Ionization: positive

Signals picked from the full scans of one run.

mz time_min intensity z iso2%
112.016 15.25 8.9e1 - -
245.879 15.25 5.1e1 - -
139.989 15.29 4.7e1 - -
115.964 15.30 2.0e2 - -
117.960 15.30 1.0e2 - -
133.975 15.30 6.0e1 - -
371.097 15.36 4.0e2 1 28
554.173 15.36 3.4e2 1 -
568.190 15.36 2.1e2 1 37
537.148 15.36 1.0e2 - -
582.206 15.36 5.8e1 - -
520.136 15.36 5.5e1 - -
559.133 15.36 5.4e1 - -
557.168 15.36 5.3e1 - -
147.934 15.49 4.8e1 - -
271.269 15.51 9.8e2 1 -
256.261 15.51 7.0e1 - -
243.885 15.53 8.7e1 - -
240.267 15.53 5.6e1 - -
140.984 15.53 5.4e1 - -
149.932 15.53 4.6e1 - -
570.456 15.54 4.5e1 - -
111.017 15.66 1.9e2 - -
112.015 15.68 7.4e1 - -
338.338 15.71 4.1e2 1 -
384.344 15.71 2.8e2 1 -
484.398 15.73 8.0e1 - -
408.923 15.83 9.0e1 - -
410.924 15.83 4.9e1 - -
395.216 15.83 4.5e1 - -
406.925 15.85 6.2e1 - -
147.932 15.93 5.2e1 - -
284.293 16.00 2.6e2 1 -
228.196 16.07 4.7e1 - -
310.307 16.09 5.5e2 1 -
149.932 16.10 4.7e1 - -
111.017 16.17 6.7e1 - -
628.194 16.31 2.9e2 - -
629.196 16.31 2.0e2 - -
147.934 16.49 4.9e1 - -
